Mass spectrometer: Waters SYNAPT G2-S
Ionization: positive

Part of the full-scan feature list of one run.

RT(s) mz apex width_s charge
1177 578.824 1.0e3 22 -
1178 1112.617 1.4e4 17 1
1178 1027.577 1.4e3 18 -
1179 1068.593 2.2e4 17 1
1179 482.771 9.0e2 16 2
1180 543.312 1.1e4 25 2
1180 534.799 2.1e3 23 -
1180 556.811 1.7e3 15 2
1180 632.365 1.2e3 5 -
1181 1024.569 3.7e4 19 1
1181 521.300 1.0e4 29 2
1181 490.776 2.5e3 19 -
1181 964.531 8.4e2 13 -
1182 1158.646 1.6e3 16 -
1182 1071.601 1.1e3 15 -
1183 499.288 8.0e3 27 2
1183 876.487 2.3e3 14 1
1183 535.301 1.5e3 11 -
1183 469.266 8.8e2 5 2
1183 936.521 5.8e4 23 -
1183 980.545 5.7e4 18 1
1183 938.526 8.8e3 18 -
1183 512.787 2.9e3 23 -
1183 491.277 1.5e3 16 2
1183 460.759 8.7e2 9 -
1183 921.518 8.5e2 8 -
1184 477.277 2.6e3 29 1
1186 105.065 4.5e3 22 -
1186 939.529 1.9e3 10 1
1186 468.764 1.5e3 15 -
1186 892.497 4.7e4 20 1
1186 937.524 3.0e4 18 -
1186 848.473 1.8e4 21 1
1186 920.510 2.0e3 11 -
1186 832.462 1.9e3 14 1
1186 513.289 1.8e3 24 -
1186 477.778 1.7e3 25 -
1186 964.538 9.1e2 5 1
1186 522.304 2.4e3 19 -
1190 939.541 7.6e2 7 -
1194 805.451 2.2e3 22 -
1196 806.454 8.6e2 4 -
1196 672.377 7.9e2 2 -
1196 804.448 4.6e3 23 -
1200 760.424 1.3e3 15 -
1207 653.377 1.1e3 1 1
1210 556.816 9.6e2 4 -
1212 653.375 1.6e3 7 -
1213 675.885 1.2e3 6 -
1213 468.763 9.1e2 3 -
1213 653.874 1.4e3 15 2
1220 631.864 1.8e3 3 -
1220 834.537 7.8e2 17 -
1220 556.811 8.1e2 13 2
1220 790.512 1.3e3 8 1
1223 535.301 9.1e2 3 -
1223 1113.620 3.9e3 22 -
1223 491.278 9.7e2 4 2
1225 1070.599 2.4e3 13 1
1225 746.483 9.3e2 4 -
1225 512.787 1.5e3 8 2
1225 746.490 1.2e3 12 1
1225 832.460 7.7e2 14 -
1226 500.291 9.5e2 10 -
1227 920.509 1.0e3 8 1
1227 876.486 9.9e2 11 1
1227 805.449 8.1e2 16 -
1227 982.551 3.7e3 14 -
1227 1027.579 8.2e2 10 -
1229 490.775 1.4e3 8 2
1234 944.594 8.3e2 19 -
1236 986.612 2.4e3 14 -
1236 850.478 1.6e3 4 -
1237 856.547 1.3e3 3 -
1237 587.838 1.1e3 4 -
1237 524.334 8.3e2 11 -
1237 471.798 8.0e2 5 -
1238 480.310 1.3e3 10 2
1238 942.588 4.4e3 18 1
1238 922.620 1.3e3 10 -
1238 502.322 1.1e3 20 2
1238 449.786 1.0e3 7 -
1238 1030.644 9.4e2 1 1
1238 854.540 8.8e3 22 -
1238 898.564 6.9e3 20 1
1238 804.448 3.1e3 10 1
1238 987.615 1.4e3 16 -
1238 1030.634 1.5e3 7 1
1239 760.422 8.1e2 7 -
1239 810.516 7.0e3 25 -
1239 900.569 1.3e3 9 -
1239 855.544 4.4e3 20 -
1240 565.819 8.0e2 1 -
1245 258.267 7.5e2 21 -
1246 1069.602 1.0e3 2 -
1247 766.492 3.7e3 23 -
1248 722.468 2.0e3 10 1
1248 812.522 9.7e2 18 -
1248 938.532 8.0e2 1 -
1249 767.495 1.6e3 15 1
1249 811.519 3.8e3 22 -
1251 722.468 1.8e3 11 -
1251 590.396 1.1e3 6 -
1252 678.444 1.5e3 7 -
1253 634.420 1.4e3 13 -
1253 878.606 9.9e2 2 -
1254 678.445 1.2e3 9 -
1254 893.510 8.8e2 4 -
1254 1068.596 7.9e2 4 -
1257 502.349 8.8e2 11 -
1258 546.372 1.1e3 8 -
1258 922.627 8.0e2 3 1
1259 922.620 1.0e3 14 1
1259 878.597 1.2e3 16 -
1259 937.529 7.8e2 2 -
1261 634.425 8.7e2 1 -
1262 892.620 1.1e3 1 -
1262 879.595 7.8e2 5 -
1263 986.617 8.1e2 1 -
1263 834.571 1.2e3 13 1
1263 964.665 8.0e2 6 -
1265 214.242 1.5e3 43 -
1265 790.547 1.0e3 2 -
1266 937.637 1.0e3 6 -
1266 458.327 7.6e2 1 1
1266 892.497 1.3e3 5 1
1268 980.545 1.2e3 21 -
1268 590.389 7.8e2 3 1
1268 980.660 1.2e3 15 -
1271 892.502 1.2e3 3 -
1271 936.635 1.7e3 29 -
1273 855.552 8.1e2 2 -
1273 790.552 9.3e2 7 -
1274 1024.573 8.2e2 5 -
1274 212.227 7.8e2 5 -
1274 892.611 2.8e3 35 1
1274 937.523 8.8e2 11 -
1275 892.499 9.2e2 3 -
1276 943.591 1.0e3 9 -
1276 986.607 1.0e3 9 1
1276 937.644 7.7e2 4 -
1276 893.502 7.6e2 3 -
1278 824.534 8.0e2 4 -
1279 987.617 8.9e2 9 -
1280 942.588 2.2e3 12 -
1281 986.615 1.2e3 8 -
1281 306.292 8.7e2 17 -
1281 848.587 3.2e3 21 -
1281 943.593 1.2e3 10 -
1281 892.497 9.9e2 6 -
1284 855.543 2.3e3 10 -
1284 776.529 8.2e2 4 -
1284 820.557 1.4e3 12 -
1284 776.533 1.5e3 16 -
1285 824.533 9.1e2 11 -
1286 805.568 1.4e3 2 -
1286 864.581 1.1e3 14 1
1286 811.519 1.8e3 11 1
1286 767.496 9.7e2 9 -
1288 736.483 9.9e2 17 -
1289 834.572 8.7e2 12 -
1289 804.563 3.2e3 35 -
1289 849.591 1.6e3 20 -
1291 644.461 1.2e3 16 -
1291 780.507 9.8e2 5 -
1292 952.522 9.1e2 2 -
1293 688.486 1.3e3 11 1
1293 1041.581 7.7e2 9 -
1293 732.509 1.4e3 14 -
1293 722.469 1.1e3 9 -
1293 805.566 1.6e3 30 -
1293 678.445 8.0e2 11 -
1294 820.562 1.3e3 2 -
1294 600.437 1.3e3 17 -
1294 848.587 2.7e3 21 -
1294 909.502 8.7e2 1 -
1294 1084.603 8.7e2 8 -
1295 761.543 1.1e3 7 1
1295 1040.578 1.2e3 8 -
1295 776.538 1.0e3 4 -
1295 634.419 7.9e2 10 -
1297 600.440 1.3e3 4 -
1297 996.554 1.6e3 12 1
1298 953.533 1.4e3 10 1
1299 688.487 9.4e2 2 1
1299 512.390 1.3e3 17 -
1299 556.414 1.3e3 18 1
1299 952.530 2.5e3 12 -
1300 766.486 1.2e3 4 -
1301 468.366 1.4e3 11 -
1301 908.506 2.5e3 17 1
1302 600.441 7.6e2 4 -
1304 892.612 1.8e3 13 -
1304 363.292 1.1e3 13 -
1304 865.485 1.9e3 9 1
1306 1022.703 8.1e2 8 1
1306 776.434 4.6e3 14 -
1306 820.458 4.0e3 16 1
1306 760.539 2.0e3 17 1
1307 864.481 3.3e3 11 -
1307 407.316 9.5e2 11 -
1307 834.574 7.7e2 12 1
1307 777.437 2.5e3 11 -
1308 953.534 9.9e2 6 -
1308 950.650 8.8e2 16 -
1309 733.413 2.4e3 16 -
1309 907.629 1.1e3 9 -
1309 936.520 9.2e2 22 -
1309 790.545 8.2e2 5 -
1312 732.410 5.2e3 15 -
1312 688.386 4.6e3 15 -
1312 906.626 1.9e3 16 -
1312 214.243 1.1e3 23 1
1313 950.654 1.0e3 3 -
1314 645.366 1.3e3 10 -
1315 644.362 3.0e3 13 -
1315 864.488 2.0e3 2 -
1315 893.615 7.6e2 8 1
1316 950.649 8.4e2 6 1
1316 600.338 8.6e2 16 -
1316 242.272 8.7e2 14 -
1317 862.603 3.0e3 25 -
1317 716.515 1.2e3 14 -
1317 689.390 2.2e3 13 -
1319 775.559 9.5e2 7 -
1320 834.570 7.6e2 2 -
1320 212.227 8.4e2 8 -
1320 305.288 7.7e3 23 -
1321 892.496 7.9e2 6 -
1322 306.291 8.3e2 17 -
1325 304.285 3.7e4 21 -
1325 818.578 3.4e3 21 -
1325 804.567 1.9e3 4 -
1326 996.551 9.7e2 3 -
1326 716.517 1.2e3 6 -
1327 863.605 1.5e3 25 -
1327 684.166 1.1e3 8 -
1327 953.532 7.8e2 2 -
1327 980.545 8.4e2 9 1
1329 242.272 8.3e2 8 -
1330 936.521 8.3e2 6 -
1330 774.554 4.1e3 51 -
1330 996.555 7.9e2 4 1
1330 908.505 1.6e3 12 1
1330 950.653 8.7e2 6 1
1330 952.529 1.1e3 8 -
1330 819.582 1.8e3 22 -
1331 848.590 1.0e3 3 -
1331 865.484 9.7e2 6 -
1331 776.532 9.5e2 8 -
1334 732.516 7.7e2 3 -
1334 775.558 1.9e3 19 1
1335 459.452 1.5e3 57 -
1335 688.486 8.7e2 2 -
1335 864.481 1.8e3 11 -
1335 821.462 9.9e2 12 -
1339 818.579 3.3e3 13 -
1339 644.462 7.7e2 8 -
1340 614.453 1.5e3 12 1
1340 980.542 8.7e2 10 -
1340 950.652 9.3e2 2 1
1340 777.436 1.2e3 10 -
1340 688.386 2.5e3 9 -
1340 760.544 1.1e3 2 -
1341 733.413 1.3e3 12 1
1344 556.415 8.9e2 9 -
1344 242.273 8.2e2 8 -
1344 687.510 9.2e2 9 -
1345 570.429 1.5e3 14 1
1346 689.389 1.1e3 14 -
1346 468.366 9.9e2 9 -
1346 906.633 9.6e2 1 -
1346 878.597 8.0e2 3 -
1347 834.573 9.6e2 5 1
1347 512.390 1.1e3 5 -
1347 731.534 1.7e3 28 -
1347 818.579 3.0e3 13 -
1348 760.540 1.0e3 10 1
1348 685.168 7.6e2 12 -
1348 790.549 1.4e3 12 -
1350 363.293 8.1e2 7 -
1356 659.480 1.1e3 3 -
1356 360.345 3.2e4 48 1
1356 268.286 8.1e2 7 -
1356 747.528 1.1e3 6 -
1357 746.524 2.3e3 12 -
1357 876.616 1.1e3 15 -
1358 832.597 8.3e2 1 -
1358 730.531 3.9e3 45 -
1358 790.553 9.7e2 3 -
1360 702.500 2.7e3 16 1
1360 615.456 8.1e2 11 -
1360 658.477 2.8e3 14 -
1360 570.428 1.8e3 5 -
1361 684.169 1.2e3 18 -
1361 614.453 2.1e3 15 -
1362 744.551 8.6e2 2 -
1365 832.592 1.6e3 13 1
1366 214.242 9.2e2 20 -
1366 685.167 8.9e2 8 -
1367 744.544 1.7e3 5 -
1367 526.405 1.8e3 14 1
1367 687.510 8.6e2 20 -
1367 402.390 7.8e2 20 -
1368 570.429 1.7e3 10 -
1368 759.186 7.6e2 6 -
1368 686.507 2.1e3 28 -
1369 832.594 1.5e3 9 -
1370 685.168 1.0e3 20 -
1371 482.381 1.4e3 13 1
1375 268.286 7.6e2 2 -
1377 642.482 8.0e2 17 -
1379 514.509 8.1e2 12 -
1380 731.534 9.8e2 8 -
1381 744.545 2.7e3 36 1
1381 685.174 1.1e3 2 -
1381 686.167 7.6e2 5 -
1381 242.272 9.4e2 34 -
1384 701.525 9.4e2 6 -
1384 731.536 8.1e2 5 -
1385 758.184 8.7e2 24 -
1387 486.479 9.4e2 17 -
1389 790.554 9.9e2 9 -
1389 700.521 2.3e3 42 -
1390 746.541 7.5e2 4 -
1391 241.260 8.0e2 11 -
1391 332.341 8.1e2 14 2
1394 752.196 1.1e3 5 -
1394 710.171 2.4e3 10 1
1394 745.557 8.3e2 1 -
1395 788.569 4.3e3 19 1
1395 751.195 2.0e3 12 -
1395 332.390 1.6e3 11 -
1395 693.144 8.7e2 5 1
1397 335.325 7.9e2 11 -
1398 702.501 1.4e3 9 -
1399 710.172 1.6e3 6 -
1399 656.497 1.5e3 14 -
1399 658.477 1.4e3 8 -
1402 745.550 8.9e2 12 -
1402 685.169 1.1e3 25 -
1405 614.453 7.6e2 5 -
1408 570.429 8.4e2 15 -
1409 402.389 7.6e2 14 1
1410 656.498 1.3e3 34 -
1410 658.479 7.7e2 3 -
1414 744.546 1.7e3 13 -
1414 788.569 1.4e3 22 -
1416 751.195 2.4e3 6 -
1416 710.170 1.4e3 8 -
1418 242.272 7.9e2 22 -
1422 716.515 1.0e3 13 1
1425 686.167 8.5e2 32 -
1425 284.317 4.7e3 53 -
1426 673.495 8.5e2 8 1
1426 629.471 1.1e3 12 -
1426 241.260 8.1e2 7 -
1426 758.183 9.4e2 14 -
1427 332.315 2.9e5 30 1
1427 672.491 2.0e3 16 -
1428 240.257 4.1e3 30 -
1428 285.320 1.2e3 23 -
1429 847.607 8.6e2 4 -
1430 628.468 2.9e3 14 -
1433 584.444 2.7e3 14 1
1433 540.419 2.2e3 12 -
1435 789.573 7.6e2 9 -
1436 459.452 2.5e3 59 -
1436 685.169 1.1e3 4 -
1436 496.396 1.5e3 12 -
1437 541.423 9.3e2 9 -
1437 585.447 8.8e2 5 1
1438 846.608 6.8e3 15 -
1439 848.614 9.5e2 12 -
1440 686.166 8.5e2 10 -
1440 700.527 8.2e2 1 1
1441 847.612 3.2e3 15 -
1442 751.194 8.5e2 17 -
1442 686.170 8.4e2 5 -
1443 514.509 1.2e3 7 -
1446 458.449 7.1e3 56 -
1449 486.479 2.9e3 35 -
1449 214.242 8.6e2 5 -
1450 326.362 2.7e3 15 -
1453 684.168 1.7e3 54 -
1454 672.492 9.6e2 3 1
1455 686.167 1.0e3 20 -
1456 487.483 9.3e2 4 -
1457 758.184 9.3e2 9 -
1460 514.509 9.5e2 6 -
1464 139.995 9.1e2 16 -
1466 98.971 2.5e3 25 -
1469 326.361 8.7e2 4 -
1484 1196.039 7.8e2 1 -
1492 605.032 9.9e2 9 1
1494 715.026 8.2e2 6 1
1498 713.030 9.7e2 2 -
1498 442.037 7.9e2 10 -
